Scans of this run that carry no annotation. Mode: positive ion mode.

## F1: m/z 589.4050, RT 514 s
```text
• 589.406	100
• 411.362	13
• 263.162	12
• 587.424	10
• 587.547	9
• 587.383	6
• 333.210	6
• 329.240	5
• 331.161	5
• 189.086	5
• 305.143	5
• 427.362	5
• 333.153	5
• 349.269	5
• 289.178	4
• 412.354	4
• 335.178	4
• 335.212	4
• 162.064	4
• 265.148	4
• 473.317	4
• 259.179	4
• 332.175	4
• 111.078	3
• 143.109	3
• 139.079	3
• 179.104	3
• 235.093	3
• 136.075	3
• 233.116	3
• 428.366	3
• 119.084	3
• 159.115	3
• 193.094	3
• 175.114	3
• 195.101	3
```

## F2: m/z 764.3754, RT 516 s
```text
• 761.517	100
• 147.047	77
• 762.525	69
• 133.086	61
• 251.133	55
• 207.103	54
• 89.059	52
• 167.052	46
• 760.561	41
• 187.115	39
• 119.052	36
• 189.091	34
• 239.102	34
• 227.117	33
• 300.053	33
• 759.011	33
• 205.128	32
• 743.505	32
• 233.127	32
• 306.181	32
• 223.065	31
• 240.095	31
• 761.089	29
• 231.139	29
• 145.069	28
• 619.447	28
• 315.153	26
• 478.243	26
• 102.059	25
• 167.107	24
• 245.190	24
• 429.096	24
• 505.313	24
• 761.304	24
• 195.057	23
• 507.287	23
```

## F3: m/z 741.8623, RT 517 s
```text
• 119.052	100
• 164.081	94
• 133.088	84
• 207.106	66
• 260.235	63
• 485.288	61
• 317.171	59
• 87.043	56
• 227.125	49
• 163.080	48
• 89.061	48
• 177.116	48
• 739.518	44
• 309.195	44
• 208.105	43
• 295.159	42
• 417.239	42
• 429.298	42
• 224.125	41
• 187.112	40
• 147.050	40
• 251.130	39
• 211.098	38
• 425.261	38
• 239.092	37
• 327.146	37
• 240.088	36
• 574.411	36
• 123.080	35
• 321.264	35
• 101.850	34
• 177.087	34
• 279.143	34
• 722.551	33
• 739.411	33
• 249.111	31
```

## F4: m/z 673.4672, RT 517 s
```text
• 673.467	100
• 417.224	73
• 671.451	41
• 415.208	24
• 317.172	20
• 419.235	17
• 249.110	14
• 348.223	14
• 227.126	12
• 119.083	11
• 319.187	10
• 183.102	10
• 373.234	10
• 124.089	10
• 221.117	10
• 275.161	9
• 671.336	9
• 189.113	9
• 369.231	8
• 561.385	8
• 289.137	8
• 418.226	8
• 318.167	8
• 359.225	8
• 652.445	8
• 125.097	8
• 261.175	8
• 319.225	8
• 343.233	8
• 259.121	8
• 345.212	7
• 461.371	7
• 241.160	7
• 313.270	7
• 134.073	7
• 140.881	7
```

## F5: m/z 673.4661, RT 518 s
```text
• 673.463	100
• 417.225	20
• 671.447	11
• 317.173	9
• 347.216	8
• 415.204	7
• 418.228	6
• 163.077	6
• 123.042	6
• 133.086	5
• 207.109	5
• 227.127	5
• 249.110	5
• 313.271	5
• 147.048	4
• 387.207	4
• 400.221	4
• 403.248	4
• 515.367	4
• 301.141	4
• 124.086	4
• 213.115	4
• 235.090	4
• 281.172	4
• 420.248	4
• 419.236	4
• 205.082	4
• 401.229	4
• 95.087	4
• 318.168	4
• 669.932	4
• 251.129	4
• 319.184	4
• 177.197	3
• 333.160	3
• 411.361	3
```

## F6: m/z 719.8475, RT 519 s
```text
• 717.492	100
• 333.166	28
• 561.416	28
• 227.130	20
• 363.215	19
• 716.493	17
• 433.216	17
• 89.063	17
• 417.243	13
• 191.105	13
• 251.134	13
• 533.385	13
• 477.370	12
• 447.294	12
• 371.231	11
• 189.091	10
• 361.236	10
• 505.343	10
• 117.093	10
• 133.103	10
• 175.129	10
• 247.165	10
• 163.120	10
• 717.839	10
• 119.090	10
• 135.078	10
• 167.057	10
• 175.096	10
• 219.145	10
• 317.225	10
• 409.237	10
• 452.347	10
• 120.057	9
• 235.094	9
• 429.789	9
• 283.259	9
```

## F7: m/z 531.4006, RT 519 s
```text
• 275.162	100
• 531.400	20
• 276.166	19
• 528.438	10
• 193.122	9
• 529.436	7
• 175.112	7
• 261.143	6
• 147.116	6
• 137.094	5
• 211.131	5
• 121.107	5
• 135.085	4
• 142.075	4
• 134.101	4
• 109.094	4
• 277.123	4
• 151.112	4
• 136.082	4
• 385.379	4
• 95.087	4
• 109.065	4
• 165.121	4
• 105.067	3
• 133.099	3
• 137.127	3
• 192.851	3
• 194.122	3
• 149.096	3
• 131.087	3
• 123.082	3
• 447.348	3
• 165.054	3
• 333.216	2
• 514.454	2
```

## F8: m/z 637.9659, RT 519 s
```text
• 635.446	100
• 211.090	57
• 636.456	51
• 231.196	45
• 209.079	44
• 117.089	42
• 173.152	37
• 95.084	34
• 115.114	34
• 283.259	34
• 621.416	31
• 341.188	30
• 503.350	30
• 139.076	30
• 311.289	29
• 329.243	29
• 387.281	28
• 411.359	28
• 545.423	27
• 317.172	26
• 383.209	26
• 451.349	25
• 635.372	25
• 429.277	23
• 169.125	23
• 221.189	22
• 391.319	22
• 194.089	21
• 341.335	21
• 371.239	21
• 493.353	21
```

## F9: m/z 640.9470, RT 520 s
```text
• 640.946	100
• 209.079	18
• 411.361	15
• 386.235	12
• 211.094	11
• 638.472	9
• 385.242	8
• 227.095	8
• 311.294	7
• 317.175	7
• 488.317	6
• 193.196	6
• 245.150	6
• 115.074	6
• 149.130	6
• 311.215	6
• 361.198	6
• 349.235	5
• 107.089	5
• 168.188	5
• 499.357	5
• 160.088	5
• 139.074	5
• 151.110	5
• 493.346	5
• 225.113	4
• 360.196	4
• 431.347	4
• 215.106	4
• 473.365	4
```

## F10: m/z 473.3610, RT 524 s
```text
• 473.360	100
• 191.103	17
• 471.333	12
• 192.106	7
• 217.129	6
• 253.042	6
• 418.348	5
• 191.079	5
• 345.239	5
• 353.297	5
• 111.080	5
• 297.254	5
• 345.324	5
• 455.326	5
• 95.091	4
• 107.084	4
• 207.213	4
• 411.359	4
• 427.300	4
• 357.315	4
• 383.199	3
```

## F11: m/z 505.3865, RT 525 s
```text
• 505.386	100
• 503.290	7
• 457.284	6
• 223.143	5
• 242.216	5
• 503.358	5
• 171.114	4
• 233.144	4
• 458.280	4
• 97.106	4
• 124.086	4
• 105.071	4
• 135.115	4
• 93.072	4
• 112.082	4
• 185.136	4
• 181.019	3
• 503.228	3
• 457.249	3
```

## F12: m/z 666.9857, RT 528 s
```text
• 173.154	100
• 413.265	53
• 663.467	46
• 199.171	42
• 227.200	42
• 115.114	39
• 359.214	39
• 184.073	38
• 621.416	36
• 295.160	33
• 137.134	31
• 174.158	29
• 185.155	29
• 487.328	29
• 109.102	27
• 231.198	27
• 485.349	27
• 175.145	26
• 223.130	26
• 228.204	25
• 283.270	25
• 123.118	25
• 289.238	24
• 664.480	23
• 255.234	22
• 277.147	22
• 313.281	22
• 385.232	22
• 389.254	21
• 419.322	21
• 110.069	20
• 369.260	20
• 665.405	20
• 427.310	19
• 661.684	19
```

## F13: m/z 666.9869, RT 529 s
```text
• 199.169	100
• 115.110	85
• 664.477	74
• 173.153	72
• 429.276	64
• 227.199	55
• 663.468	54
• 371.239	52
• 663.479	48
• 359.218	44
• 117.090	40
• 227.131	39
• 295.155	37
• 313.194	36
• 377.235	35
• 659.476	35
• 665.433	35
• 413.260	34
• 347.216	32
• 427.294	32
• 149.086	29
• 233.170	29
• 255.233	29
• 503.365	29
• 224.134	27
• 665.479	26
• 185.155	26
• 215.156	26
• 411.372	26
• 622.473	26
• 137.095	25
• 231.195	25
• 505.335	25
```

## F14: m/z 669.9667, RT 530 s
```text
• 669.966	100
• 417.226	16
• 295.151	9
• 359.219	9
• 277.143	8
• 115.112	8
• 173.151	7
• 197.114	6
• 667.439	6
• 285.146	6
• 133.103	6
• 149.098	6
• 385.202	6
• 123.081	6
• 139.114	6
• 231.191	6
• 415.211	6
• 95.089	6
• 317.171	6
• 347.212	6
• 217.115	5
• 378.241	5
• 389.256	5
• 315.157	5
• 118.097	5
• 207.133	5
• 369.267	5
• 139.081	4
• 256.233	4
• 261.168	4
• 377.237	4
• 563.372	4
```

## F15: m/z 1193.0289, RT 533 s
```text
• 133.087	100
• 177.113	76
• 207.104	71
• 251.132	62
• 163.078	60
• 119.053	41
• 147.048	38
• 89.061	38
• 145.068	32
• 159.101	29
• 1193.018	28
• 233.123	25
• 189.094	25
• 295.160	16
• 299.065	16
• 167.057	16
• 239.093	15
• 607.432	14
• 175.095	14
• 355.066	13
• 115.074	13
• 165.058	13
• 134.088	12
• 219.124	12
• 359.025	12
• 191.073	11
• 166.094	11
• 221.137	11
• 609.437	11
• 277.145	11
• 383.208	10
• 429.082	10
• 131.070	10
• 513.301	10
• 252.129	9
• 356.074	9
```

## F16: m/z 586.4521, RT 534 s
```text
• 411.361	100
• 412.363	37
• 329.210	7
• 413.368	7
• 330.213	5
• 305.172	5
• 81.072	4
• 584.448	4
• 393.348	4
• 319.188	4
• 107.087	4
• 303.153	3
• 583.452	3
• 583.341	2
• 277.140	2
• 301.144	2
• 147.115	2
• 414.374	2
• 414.406	2
• 409.346	2
```

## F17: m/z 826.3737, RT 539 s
```text
• 826.378	100
• 147.047	25
• 163.078	21
• 207.104	17
• 239.094	16
• 177.115	16
• 209.115	16
• 133.085	16
• 189.093	16
• 803.995	15
• 144.078	14
• 823.585	14
• 251.136	12
• 279.164	12
• 134.089	12
• 299.061	12
• 269.250	11
• 240.104	11
• 353.229	11
• 119.055	11
• 145.071	10
• 227.132	10
• 293.180	10
• 210.081	10
• 124.087	9
• 131.072	9
• 113.062	9
```

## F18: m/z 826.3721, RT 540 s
```text
• 826.377	100
• 133.085	44
• 89.060	29
• 207.106	20
• 239.095	18
• 119.054	17
• 824.566	17
• 227.201	16
• 177.111	15
• 189.095	13
• 569.346	13
• 570.361	12
• 195.105	11
• 571.348	11
• 351.217	9
• 248.011	9
• 553.343	9
• 333.157	9
• 158.108	9
• 226.051	9
• 795.844	8
• 823.576	8
• 285.183	8
• 690.160	8
• 766.578	8
• 355.065	8
• 145.103	8
• 249.144	8
• 543.405	8
• 102.069	7
• 301.057	7
• 823.079	7
• 305.130	7
• 413.182	7
```

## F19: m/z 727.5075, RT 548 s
```text
• 727.507	100
• 173.154	11
• 419.241	7
• 469.295	7
• 429.275	6
• 231.195	5
• 725.503	5
• 417.228	4
• 214.160	4
• 399.224	4
• 445.246	4
• 115.076	4
• 223.132	4
• 371.242	4
• 335.178	4
• 621.420	3
• 343.193	3
• 191.107	3
• 267.153	3
• 473.285	3
• 601.453	3
• 359.212	3
• 665.397	3
• 562.482	3
• 724.585	3
• 155.078	3
• 395.371	3
• 262.251	3
• 370.270	3
• 383.204	3
• 117.093	3
• 724.521	3
• 543.375	3
```

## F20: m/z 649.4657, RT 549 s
```text
• 647.478	100
• 646.475	96
• 649.468	90
• 211.094	42
• 333.167	28
• 645.472	18
• 334.171	18
• 363.211	17
• 393.223	17
• 109.107	15
• 267.156	15
• 233.071	15
• 461.356	14
• 439.376	14
• 361.228	13
• 371.244	13
• 335.173	12
• 505.353	12
• 283.263	12
• 127.111	11
• 335.220	11
• 364.215	11
• 334.147	11
• 151.112	11
• 209.123	11
• 239.240	11
• 367.308	11
• 505.505	11
• 337.171	10
• 201.174	10
• 348.280	10
• 334.161	10
• 389.239	10
• 266.106	9
• 589.427	9
• 632.475	9
```

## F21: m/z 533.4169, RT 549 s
```text
• 533.414	100
• 270.243	42
• 271.246	14
• 531.395	9
• 298.274	6
• 261.191	5
• 282.280	5
• 275.075	5
• 507.338	5
• 112.061	5
• 97.068	5
• 233.116	5
• 531.817	5
• 167.125	4
• 245.147	4
• 531.295	4
• 531.448	4
• 121.105	4
• 259.135	4
• 138.994	4
• 167.102	4
• 249.140	3
```

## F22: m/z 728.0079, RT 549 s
```text
• 728.009	100
• 262.252	25
• 173.154	11
• 115.113	10
• 250.256	9
• 473.282	8
• 371.236	7
• 726.499	7
• 725.542	7
• 117.094	6
• 445.259	6
• 417.226	6
• 139.072	6
• 227.129	5
• 427.295	5
• 419.244	5
• 387.272	5
• 280.265	5
• 369.256	5
• 443.287	5
• 488.332	4
• 211.091	4
• 329.193	4
• 646.458	4
• 101.072	4
• 231.193	4
• 263.253	4
• 401.238	4
• 214.135	3
```

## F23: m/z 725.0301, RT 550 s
```text
• 173.153	100
• 262.252	65
• 115.111	34
• 205.131	32
• 723.479	28
• 546.520	27
• 721.521	25
• 370.280	25
• 263.256	23
• 280.259	23
• 313.199	21
• 445.319	21
• 369.263	19
• 167.106	18
• 416.213	18
• 233.156	18
• 372.256	18
• 429.299	18
• 415.209	18
• 233.176	17
• 311.218	17
• 470.302	17
• 99.042	17
• 443.226	17
• 83.089	16
• 150.141	16
• 228.084	16
• 387.260	16
• 250.108	16
• 149.086	16
• 330.238	16
• 68.892	15
```

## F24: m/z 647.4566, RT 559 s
```text
• 647.451	100
• 645.468	56
• 363.217	27
• 361.235	17
• 391.212	14
• 233.179	12
• 263.164	12
• 283.264	12
• 211.095	12
• 225.079	9
• 364.219	9
• 117.092	8
• 347.222	8
• 621.423	8
• 165.093	8
• 563.375	7
• 295.126	7
• 369.224	7
• 335.181	7
• 505.334	6
• 171.142	6
• 644.489	6
• 365.233	6
• 181.097	6
• 311.156	6
• 313.198	5
• 440.976	5
• 221.157	5
• 389.258	5
• 295.064	5
```

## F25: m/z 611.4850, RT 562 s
```text
• 611.485	100
• 327.193	12
• 609.468	8
• 165.091	6
• 167.104	6
• 171.118	5
• 358.257	4
• 609.413	4
• 313.268	4
• 185.144	4
• 224.101	4
• 311.294	4
• 113.092	4
• 609.737	4
• 277.186	4
• 446.344	4
• 493.421	4
• 548.450	4
• 93.072	3
• 168.051	3
• 147.009	3
• 267.133	3
• 307.256	3
• 328.195	3
• 329.202	3
• 458.368	3
• 119.099	3
• 197.136	3
• 221.222	3
• 131.081	3
• 188.126	3
• 226.930	3
• 487.322	3
• 545.088	3
• 609.380	3
• 259.176	3
```

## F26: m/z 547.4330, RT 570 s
```text
• 263.162	100
• 547.432	25
• 264.165	22
• 265.168	3
• 281.173	2
```

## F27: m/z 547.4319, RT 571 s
```text
• 263.162	100
• 264.166	21
• 547.430	18
```

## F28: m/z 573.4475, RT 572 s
```text
• 263.160	100
• 233.115	66
• 291.192	48
• 573.446	33
• 264.163	33
• 227.199	27
• 235.131	15
• 173.096	13
• 261.146	12
• 570.736	10
• 571.433	10
• 292.193	9
• 81.066	8
• 217.125	8
• 125.099	7
• 133.088	7
• 205.048	7
• 320.164	7
• 45.932	7
• 107.089	7
• 190.163	7
• 214.109	7
• 121.102	7
• 209.140	7
• 234.122	6
• 527.359	5
• 289.182	5
```

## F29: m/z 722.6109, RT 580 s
```text
• 255.230	100
• 283.262	39
• 227.198	20
• 256.235	17
• 269.241	10
• 228.203	8
• 284.267	8
• 133.084	7
• 241.214	6
• 722.612	5
• 719.531	5
• 97.101	5
• 257.235	4
• 213.124	4
• 285.267	4
• 221.147	4
• 311.285	4
• 401.226	3
• 203.130	3
• 359.235	3
• 309.146	3
• 385.185	3
• 231.088	3
• 255.129	3
• 121.104	3
• 185.190	3
• 225.190	3
• 270.250	3
• 109.100	3
• 177.108	3
• 200.166	3
• 153.129	3
• 86.924	2
• 159.138	2
• 491.342	2
• 719.608	2
```

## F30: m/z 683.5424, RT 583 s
```text
• 683.542	100
• 431.279	2
• 233.175	2
• 257.237	2
• 283.265	2
• 389.256	2
• 399.209	2
• 256.233	2
• 207.138	2
• 115.076	2
• 255.230	2
• 403.245	2
• 375.209	2
• 563.388	2
• 679.464	2
• 467.298	2
• 313.204	1
• 487.309	1
• 285.276	1
• 284.271	1
• 447.296	1
• 448.287	1
• 133.102	1
• 385.234	1
• 681.495	1
• 121.101	1
• 255.102	1
• 560.497	1
• 377.302	1
• 149.132	1
• 159.127	1
• 466.294	1
```

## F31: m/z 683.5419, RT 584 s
```text
• 683.542	100
• 431.276	12
• 175.135	6
• 255.229	5
• 233.172	5
• 621.410	5
• 283.259	5
• 447.297	5
• 117.092	4
• 429.276	4
• 319.231	3
• 151.110	3
• 249.144	3
• 467.309	3
• 227.200	3
• 284.256	3
• 256.238	3
• 234.178	3
• 346.249	3
• 680.514	3
• 681.534	3
• 263.130	2
• 399.221	2
• 680.464	2
• 233.147	2
• 583.403	2
• 681.705	2
• 313.200	2
• 521.104	2
• 389.249	2
• 554.358	2
```

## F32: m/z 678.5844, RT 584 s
```text
• 255.230	100
• 283.261	54
• 675.508	36
• 227.200	36
• 284.262	28
• 676.517	28
• 256.236	20
• 311.297	19
• 269.251	17
• 207.133	15
• 151.108	14
• 87.045	14
• 364.221	13
• 267.120	12
• 551.695	12
• 561.450	12
• 663.677	12
• 115.076	12
• 197.085	11
• 429.289	11
• 551.325	11
• 608.409	11
• 309.280	10
• 641.441	10
• 199.148	10
• 614.511	10
• 105.069	9
• 363.248	9
• 447.300	9
• 677.052	9
• 353.239	9
• 401.347	9
• 623.497	9
• 631.419	9
• 119.058	9
• 596.467	9
```

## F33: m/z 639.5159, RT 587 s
```text
• 639.517	100
• 255.232	2
• 256.237	2
• 227.197	1
• 636.554	1
• 355.189	1
• 636.966	1
• 135.117	1
• 317.874	1
• 394.309	1
• 254.145	1
• 281.239	1
• 458.987	1
• 257.241	1
• 445.037	1
• 320.227	1
• 133.092	1
• 209.149	1
• 243.171	1
• 247.159	1
• 306.109	1
• 585.012	1
• 555.435	1
• 123.039	1
• 239.129	1
• 282.248	1
• 309.039	1
• 199.175	1
• 311.296	1
• 561.458	1
• 371.255	1
• 233.077	1
• 317.174	1
• 636.481	1
• 313.146	1
• 637.483	1
```

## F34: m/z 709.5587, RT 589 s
```text
• 709.558	100
• 401.228	13
• 707.537	7
• 361.237	4
• 343.230	4
• 706.484	4
• 223.128	3
• 254.227	3
• 282.256	3
• 427.280	3
• 185.135	3
• 399.211	3
• 177.132	3
• 429.267	3
• 706.146	3
• 279.143	2
• 402.230	2
• 343.188	2
• 496.350	2
• 297.166	2
• 250.155	2
• 131.069	2
• 227.201	2
• 686.115	2
• 706.822	2
• 153.066	2
• 237.149	2
• 411.357	2
• 555.426	2
• 104.916	2
• 133.088	2
• 209.123	2
• 323.290	2
• 242.283	2
• 299.200	2
• 459.802	2
```

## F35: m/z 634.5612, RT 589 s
```text
• 347.220	100
• 255.231	40
• 348.224	36
• 283.262	35
• 284.264	24
• 227.199	24
• 631.485	21
• 256.236	20
• 319.193	16
• 209.118	12
• 349.232	12
• 632.491	12
• 320.196	10
• 321.238	9
• 209.082	8
• 137.094	8
• 133.084	8
• 206.995	8
• 473.356	7
• 369.364	7
• 257.251	7
• 631.391	7
• 228.210	7
• 203.179	6
• 242.231	6
• 283.307	6
• 632.401	6
• 171.121	6
• 259.096	6
• 269.132	6
• 424.201	6
• 225.113	6
• 267.115	6
• 311.288	6
• 283.223	5
• 293.168	5
```

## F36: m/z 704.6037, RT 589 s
```text
• 281.245	100
• 702.533	28
• 701.534	15
• 253.216	14
• 282.250	14
• 267.232	12
• 89.057	11
• 213.183	10
• 309.277	9
• 391.245	9
• 390.233	9
• 149.132	8
• 235.135	8
• 392.246	8
• 389.227	8
• 362.207	7
• 165.136	7
• 117.089	7
• 185.156	7
• 121.104	7
• 307.262	7
• 361.235	6
• 227.203	6
• 95.088	6
• 269.245	6
• 361.191	6
• 331.147	6
• 301.178	5
• 359.212	5
• 97.060	5
• 99.050	5
• 255.229	5
• 363.190	5
• 115.078	5
• 125.102	5
• 157.082	5
```

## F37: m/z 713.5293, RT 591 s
```text
• 401.230	100
• 713.531	54
• 402.231	26
• 403.240	13
• 431.274	10
• 710.565	10
• 711.564	9
• 711.529	7
• 709.557	7
• 459.303	6
• 191.105	6
• 587.461	5
• 203.109	5
• 687.135	5
• 259.170	5
• 646.452	5
• 657.521	5
• 161.135	4
• 330.277	4
• 430.322	4
• 139.076	4
• 321.234	4
• 399.216	4
• 375.217	4
• 400.219	4
• 155.113	4
• 209.132	4
• 576.466	4
• 95.084	4
• 250.151	4
• 362.242	4
• 398.352	4
• 425.251	4
• 456.813	4
• 574.539	4
• 191.140	3
```

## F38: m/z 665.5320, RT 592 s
```text
• 665.532	100
• 663.521	7
• 311.297	3
• 331.939	3
• 423.259	3
• 234.041	3
• 662.469	2
• 124.090	2
• 297.254	2
• 195.148	2
• 263.960	2
• 163.116	2
• 247.162	2
• 301.199	2
• 164.109	2
• 201.160	2
• 282.252	2
• 183.061	2
• 280.712	2
• 378.240	2
• 157.106	2
• 336.986	2
• 167.109	2
• 411.255	2
• 281.246	2
• 661.505	2
• 277.184	1
• 283.265	1
• 411.290	1
• 476.931	1
• 282.209	1
• 439.200	1
```

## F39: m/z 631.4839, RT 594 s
```text
• 347.220	100
• 209.079	28
• 348.223	27
• 631.485	18
• 349.219	8
• 629.473	7
• 345.198	7
• 210.083	6
• 319.190	5
• 317.877	5
• 629.552	4
• 373.252	4
• 376.275	4
• 267.117	4
• 320.194	4
• 331.180	4
• 345.253	4
• 144.088	4
• 233.174	4
• 253.143	4
• 263.000	4
• 393.227	4
• 438.900	4
• 101.071	4
• 317.171	4
• 132.031	3
• 217.089	3
• 287.117	3
• 305.183	3
• 628.721	3
• 237.070	3
• 261.142	3
• 412.366	3
• 628.507	3
• 163.151	3
• 165.090	3
```

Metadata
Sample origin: Homo sapiens
Acquired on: maXis
This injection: material: hand skin swab; clinical group: transplant recipients, chronic illness; extract: methanol 100%; time: lab visit; treatment: immunosuppressant therapy after organ transplant; side: Right; method: reverse phase C18, ESI positive, maXis Impact HD
Title: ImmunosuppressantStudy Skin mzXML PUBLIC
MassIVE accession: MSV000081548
